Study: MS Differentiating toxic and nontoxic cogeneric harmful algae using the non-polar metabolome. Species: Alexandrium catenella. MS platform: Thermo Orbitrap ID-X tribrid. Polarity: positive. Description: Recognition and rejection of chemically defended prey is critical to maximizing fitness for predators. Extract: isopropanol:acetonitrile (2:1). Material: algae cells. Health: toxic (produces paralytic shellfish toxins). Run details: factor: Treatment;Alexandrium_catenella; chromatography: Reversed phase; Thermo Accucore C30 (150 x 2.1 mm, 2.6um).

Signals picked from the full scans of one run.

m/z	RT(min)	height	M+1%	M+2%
962.781	7.18	4.2e6	67	-
943.758	7.18	2.7e6	-	-
1760.305	7.18	2.3e6	115	73
927.718	7.18	1.7e6	87	-
596.476	7.18	9.7e5	-	-
968.792	7.18	8.7e5	87	-
1851.235	7.18	6.9e5	-	-
879.232	7.18	6.1e5	-	-
869.665	7.18	5.9e5	-	-
1456.106	7.18	5.4e5	-	-
888.765	7.19	1.5e6	65	-
945.610	7.19	1.4e6	79	-
934.719	7.19	9.2e5	-	-
1007.847	7.19	8.9e5	-	-
1824.436	7.19	8.9e5	-	-
933.716	7.19	8.1e5	-	-
902.723	7.19	6.3e5	-	-
1032.859	7.19	5.5e5	104	-
864.765	7.20	4.2e6	74	11
838.750	7.20	2.5e6	68	-
959.731	7.20	2.4e6	76	-
1024.854	7.20	1.4e6	88	-
985.747	7.20	6.6e5	-	-
1233.364	7.20	5.9e5	-	-
1069.350	7.20	5.0e5	-	-
892.795	7.20	4.0e5	-	-
1883.412	7.21	1.9e6	82	74
1034.817	7.21	1.7e6	69	34
1048.833	7.21	1.2e6	66	-
1022.817	7.21	1.1e6	69	-
1858.401	7.21	1.1e6	-	-
969.695	7.21	9.2e5	-	-
1038.869	7.21	6.2e5	-	-
1809.390	7.21	6.1e5	-	-
922.771	7.22	3.3e6	59	-
1229.346	7.22	2.4e6	116	-
1008.802	7.22	1.9e6	54	-
825.680	7.22	1.1e6	33	-
869.720	7.22	8.5e5	-	-
843.705	7.22	8.3e5	-	-
907.621	7.22	7.8e5	-	-
1234.342	7.22	6.3e5	-	-
1231.368	7.22	6.0e5	-	-
983.811	7.22	4.8e5	-	-
1042.786	7.23	2.6e6	85	-
956.783	7.23	2.3e6	-	-
992.849	7.23	1.9e6	49	-
856.703	7.23	7.4e5	72	-
918.725	7.23	4.5e5	-	-
912.765	7.24	3.2e6	74	22
906.776	7.24	1.2e6	61	-
943.736	7.24	1.2e6	75	-
1006.865	7.24	1.1e6	-	-
1407.137	7.24	8.4e5	107	-
1860.414	7.24	7.7e5	-	-
1006.807	7.24	5.8e5	91	-
1836.415	7.24	5.0e5	-	-
1890.380	7.24	4.6e5	-	-
908.770	7.25	4.0e6	61	19
922.786	7.25	2.0e6	73	35
824.677	7.25	1.7e6	-	-
1886.430	7.25	1.4e6	66	-
843.648	7.25	1.0e6	-	-
894.754	7.25	6.3e5	52	-
1683.350	7.25	4.2e5	-	-
867.647	7.25	4.2e6	67	-
908.734	7.25	2.3e6	69	-
850.692	7.25	1.8e6	61	-
1764.336	7.25	1.1e6	133	-
279.159	7.25	8.3e5	-	-
760.622	7.25	7.1e5	-	-
1008.856	7.25	7.1e5	-	-
744.654	7.25	6.5e5	-	-
721.578	7.25	6.0e5	-	-
1587.295	7.25	5.4e5	132	-
1365.090	7.25	4.6e5	135	-
1024.781	7.25	4.3e5	-	-
883.722	7.25	4.0e5	-	-
1759.381	7.26	4.4e6	111	75
1733.366	7.26	4.0e6	119	70
900.707	7.26	2.9e6	57	-
965.800	7.26	1.7e6	43	-
1707.350	7.26	1.6e6	64	67
1738.321	7.26	1.2e6	92	96
909.637	7.26	7.5e5	-	-
819.708	7.26	5.8e5	-	-
917.722	7.26	5.5e5	-	-
957.796	7.26	5.0e5	-	-
1851.241	7.26	4.1e5	-	-
946.843	7.27	2.2e6	-	-
876.708	7.27	1.9e6	49	17
867.705	7.27	1.6e6	58	-
920.828	7.27	1.4e6	61	40
1657.335	7.27	1.3e6	101	76
845.723	7.27	9.7e5	35	-
787.641	7.27	8.8e5	-	-
961.651	7.27	6.5e5	50	-
978.812	7.27	6.0e5	-	-
1325.026	7.27	5.7e5	-	-
1684.354	7.27	4.8e5	-	-
945.743	7.27	4.7e5	-	-
906.812	7.28	2.6e6	79	21
762.661	7.28	2.6e6	58	-
791.616	7.28	2.4e6	57	-
947.847	7.28	2.2e6	24	-
890.780	7.28	1.8e6	51	-
868.760	7.28	9.1e5	63	-
842.745	7.28	8.8e5	-	-
774.661	7.28	8.7e5	39	-
860.734	7.28	7.5e5	66	-
1662.289	7.28	6.9e5	-	-
956.828	7.28	6.3e5	86	-
832.740	7.28	6.2e5	-	-
882.668	7.28	5.3e5	72	-
788.635	7.28	4.8e5	-	-
870.755	7.29	4.1e6	58	21
1376.952	7.29	1.9e6	85	35
1018.786	7.29	1.7e6	86	-
886.750	7.29	1.6e6	74	-
1421.153	7.29	8.7e5	75	45
841.689	7.29	8.5e5	79	-
1452.983	7.29	7.3e5	-	-
698.630	7.29	6.9e5	-	-
699.633	7.29	6.2e5	-	-
1407.064	7.29	6.2e5	81	-
1861.424	7.29	5.8e5	174	100
982.808	7.29	4.7e5	-	-
1074.848	7.30	3.6e6	76	31
962.781	7.30	1.9e6	-	-
882.755	7.30	1.7e6	77	-
980.828	7.30	1.3e6	67	-
896.771	7.30	1.1e6	64	-
1024.833	7.30	9.7e5	-	-
1011.820	7.30	9.2e5	42	-
817.632	7.30	7.7e5	54	-
966.813	7.30	5.7e5	-	-
840.708	7.30	4.5e5	-	-
992.828	7.30	4.1e5	90	-
983.789	7.30	3.9e5	-	-
1110.848	7.31	4.1e6	78	36
995.710	7.31	3.0e6	65	34
1124.864	7.31	2.6e6	88	40
1006.843	7.31	2.5e6	77	-
764.677	7.31	2.0e6	63	-
1068.801	7.31	2.0e6	75	26
824.713	7.31	1.6e6	66	19
1020.859	7.31	1.5e6	88	28
838.728	7.31	1.3e6	57	-
1032.859	7.31	8.0e5	50	-
994.843	7.31	6.7e5	-	-
1379.106	7.31	6.0e5	111	-
737.608	7.31	5.9e5	-	-
952.739	7.31	5.4e5	-	-
754.635	7.31	5.1e5	59	-
996.801	7.31	4.7e5	-	-
968.771	7.31	4.5e5	-	-
725.649	7.31	4.4e5	-	-
1045.726	7.32	3.8e6	56	32
834.755	7.32	1.2e6	58	-
1303.364	7.33	2.8e6	76	77
963.784	7.33	1.1e6	-	-
1416.030	7.33	7.4e5	79	-
1402.967	7.33	7.0e5	123	65
1100.864	7.33	5.3e5	-	-
1319.379	7.33	4.9e5	-	-
1046.875	7.33	4.3e5	-	-
948.801	7.34	2.5e6	73	29
926.723	7.34	1.3e6	88	-
869.663	7.34	1.1e6	65	31
1937.459	7.34	9.1e5	111	62
889.769	7.34	6.7e5	-	-
893.743	7.34	4.9e5	-	-
995.847	7.34	4.6e5	-	-
1816.368	7.35	1.4e6	116	81
1761.394	7.35	1.4e6	-	-
800.677	7.35	9.4e5	73	-
935.653	7.35	7.4e5	-	-
1327.063	7.35	7.0e5	106	-
1767.356	7.35	6.2e5	-	-
1709.366	7.35	6.2e5	-	-
1563.143	7.35	5.1e5	64	-
448.327	7.35	4.2e5	-	-
1811.413	7.36	3.8e6	134	75
1785.397	7.36	2.7e6	118	90
1763.404	7.36	1.2e6	-	-
1790.353	7.36	7.2e5	124	97
908.771	7.36	3.4e6	59	-
922.786	7.36	2.5e6	49	-
850.692	7.36	2.0e6	61	16
970.786	7.36	1.9e6	89	-
944.761	7.36	1.5e6	-	-
750.661	7.36	1.1e6	51	-
936.793	7.36	1.0e6	-	-
956.770	7.36	9.6e5	-	-
843.648	7.36	9.6e5	63	-
1735.381	7.36	8.9e5	160	-
1018.828	7.36	7.7e5	75	-
1806.483	7.36	6.9e5	-	-
920.770	7.36	6.3e5	-	-
1741.341	7.36	5.3e5	-	-
912.756	7.36	4.8e5	-	-
820.739	7.36	4.0e5	-	-
876.708	7.37	1.5e6	52	-
815.693	7.37	1.0e6	-	-
724.645	7.37	9.9e5	-	-
936.823	7.37	9.3e5	75	-
1685.365	7.37	8.1e5	132	58
1448.162	7.37	5.1e5	-	-
458.420	7.37	5.0e5	-	-
550.417	7.37	4.6e5	-	-
770.666	7.37	4.2e5	-	-
1690.321	7.37	4.1e5	-	-
478.389	7.38	4.3e6	27	7
872.771	7.38	4.2e6	59	20
913.747	7.38	2.8e6	-	-
978.870	7.38	2.0e6	68	-
492.405	7.38	1.6e6	-	-
934.807	7.38	1.2e6	-	-
817.711	7.38	1.1e6	-	-
952.854	7.38	9.4e5	88	-
992.885	7.38	8.5e5	67	-
1510.153	7.38	6.8e5	127	46
1136.864	7.38	6.7e5	90	-
1151.883	7.38	4.5e5	-	-
815.696	7.39	2.6e6	50	-
793.632	7.39	2.3e6	58	-
887.732	7.39	1.6e6	-	-
1543.112	7.39	8.0e5	101	-
1160.885	7.39	6.2e5	81	-
1575.144	7.39	5.9e5	78	-
1071.741	7.39	5.6e5	101	-
844.739	7.39	4.9e5	-	-
782.645	7.39	4.8e5	-	-
906.777	7.39	4.7e5	-	-
992.770	7.40	4.3e6	80	26
978.755	7.40	2.5e6	81	26
1186.901	7.40	8.7e5	81	-
845.663	7.40	8.7e5	49	-
338.342	7.40	4.3e5	-	-
842.714	7.41	4.2e6	23	-
910.786	7.41	3.1e6	72	28
924.802	7.41	2.6e6	54	-
1644.124	7.41	8.9e5	90	44
868.739	7.41	7.1e5	-	-
911.653	7.41	5.3e5	-	-
1661.364	7.41	4.6e5	-	-
1505.015	7.42	2.7e6	100	55
946.786	7.42	1.6e6	-	-
947.789	7.42	1.5e6	-	-
1793.370	7.42	6.2e5	69	-
1378.382	7.42	5.5e5	-	-
1768.364	7.42	4.7e5	166	-
1763.410	7.43	3.5e6	111	61
981.765	7.43	1.1e6	-	-
1216.386	7.43	1.1e6	89	70
1713.394	7.43	9.0e5	99	-
982.786	7.43	8.5e5	91	-
1379.381	7.43	7.9e5	-	-
888.765	7.43	7.5e5	-	-
1890.461	7.43	5.3e5	-	-
996.801	7.44	2.8e6	70	-
1307.016	7.44	2.1e6	82	41
595.472	7.44	1.3e6	30	-
982.807	7.44	9.4e5	58	-
931.751	7.44	9.3e5	-	-
1405.111	7.44	6.9e5	94	-
1842.384	7.44	5.0e5	175	-
948.996	7.44	4.7e5	-	-
1013.681	7.44	4.2e5	-	-
1787.411	7.45	4.4e6	105	84
1818.382	7.45	1.4e6	114	63
1868.399	7.45	8.9e5	127	94
712.645	7.45	7.9e5	-	-
957.795	7.45	7.6e5	-	-
713.649	7.45	6.2e5	-	-
1851.227	7.45	4.3e5	-	-
173.448	7.46	1.7e6	-	-
1036.833	7.46	1.7e6	-	-
1761.396	7.46	1.7e6	115	-
1785.397	7.46	1.4e6	171	-
982.769	7.46	8.0e5	-	-
961.668	7.46	6.7e5	-	-
928.739	7.47	4.0e6	70	18
826.692	7.47	3.5e6	55	15
852.708	7.47	2.5e6	42	-
866.781	7.47	2.1e6	40	-
1393.121	7.47	7.4e5	108	-
1571.993	7.47	6.1e5	-	-
902.723	7.48	2.6e6	74	50
1738.400	7.48	2.2e6	48	32
893.663	7.48	2.1e6	69	-
1018.786	7.48	1.8e6	74	-
956.791	7.48	1.4e6	-	-
1430.046	7.48	1.3e6	-	-
1737.397	7.48	1.2e6	-	-
1688.384	7.48	8.2e5	-	-
1544.093	7.48	3.0e6	88	42
1712.384	7.48	9.8e5	-	-
870.755	7.48	8.5e5	-	-
962.671	7.48	5.6e5	-	-
1685.365	7.48	5.3e5	101	-
1711.381	7.48	5.3e5	-	-
1715.403	7.48	5.1e5	-	-
1050.848	7.49	8.1e5	51	-
1106.839	7.49	4.0e5	-	-
738.661	7.50	3.6e6	55	19
1068.801	7.50	3.1e6	69	25
776.677	7.50	2.8e6	44	-
819.648	7.50	2.8e6	51	-
842.724	7.50	2.5e6	64	-
764.677	7.50	2.2e6	56	18
1062.848	7.50	2.1e6	62	36
815.547	7.50	1.7e6	53	-
1077.867	7.50	1.4e6	-	-
808.739	7.50	1.4e6	-	-
1076.864	7.50	1.2e6	-	-
1037.836	7.50	9.7e5	-	-
1034.838	7.50	8.2e5	-	-
822.755	7.50	7.5e5	-	-
1431.000	7.50	6.6e5	105	-
950.802	7.50	6.4e5	-	-
1020.880	7.50	5.8e5	-	-
847.758	7.50	5.5e5	60	-
1577.159	7.50	4.4e5	-	-
492.405	7.51	1.4e6	-	-
997.726	7.51	8.5e5	92	-
1435.096	7.51	7.9e5	117	-
1407.137	7.51	7.6e5	129	63
834.755	7.51	6.5e5	-	-
971.710	7.51	5.0e5	-	-
436.342	7.51	3.9e5	-	-
734.588	7.52	1.0e6	70	-
458.420	7.52	6.4e5	-	-
897.694	7.53	3.0e6	71	18
871.679	7.53	2.5e6	59	23
920.771	7.53	1.6e6	62	-
836.750	7.53	1.5e6	66	-
923.854	7.53	8.8e5	70	-
910.750	7.53	7.0e5	60	-
1006.844	7.53	6.5e5	90	-
976.833	7.54	4.3e6	61	27
950.817	7.54	3.5e6	72	-
921.694	7.54	3.4e6	82	24
936.766	7.54	2.5e6	64	-
934.844	7.54	1.8e6	49	-
1792.447	7.54	1.7e6	-	-
1444.062	7.54	1.6e6	95	-
974.875	7.54	1.6e6	84	20
938.809	7.54	1.3e6	-	-
918.812	7.54	9.3e5	56	-
1818.462	7.54	9.1e5	53	-
969.765	7.54	8.8e5	61	41
937.870	7.54	8.6e5	60	-
948.859	7.54	8.2e5	56	25
1018.844	7.54	4.8e5	-	-
878.724	7.55	3.8e6	59	20
960.859	7.55	3.6e6	78	26
1001.836	7.55	3.6e6	-	-
971.789	7.55	2.1e6	-	-
954.755	7.55	1.4e6	66	-
1841.459	7.55	1.0e6	130	79
1868.479	7.55	9.0e5	-	-
1015.843	7.55	7.2e5	-	-
788.654	7.55	6.0e5	-	-
1003.842	7.55	5.1e5	-	-
873.754	7.55	4.2e5	-	-
338.342	7.55	4.1e5	-	-
1029.859	7.55	4.0e5	-	-
895.736	7.56	9.1e5	77	-
838.750	7.56	8.8e5	-	-
869.721	7.56	5.2e5	80	-
1471.082	7.56	5.1e5	-	-
1451.402	7.57	2.0e6	97	100
980.770	7.57	2.0e6	70	22
1715.411	7.57	1.9e6	-	-
1291.406	7.57	1.1e6	65	41
896.792	7.57	1.1e6	52	-
1446.068	7.57	1.1e6	-	-
846.754	7.57	1.1e6	62	-
1290.406	7.57	7.4e5	-	-
1591.175	7.57	7.1e5	-	-
1045.805	7.57	7.0e5	-	-
1538.185	7.57	6.7e5	83	-
870.776	7.57	4.9e5	-	-
1744.367	7.57	4.7e5	-	-
963.784	7.57	3.9e5	-	-
795.648	7.58	3.2e6	70	16
1766.432	7.58	3.0e6	-	-
818.724	7.58	3.0e6	64	24
1739.413	7.58	1.8e6	124	79
1618.321	7.58	1.4e6	92	68
1587.350	7.58	1.4e6	88	61
1713.397	7.58	1.1e6	100	-
1563.350	7.58	9.0e5	95	-
595.472	7.58	6.4e5	-	-
910.699	7.58	5.8e5	54	-
861.637	7.58	5.4e5	-	-
699.596	7.58	5.2e5	-	-
1746.380	7.58	5.1e5	-	-
173.448	7.59	1.3e6	-	-
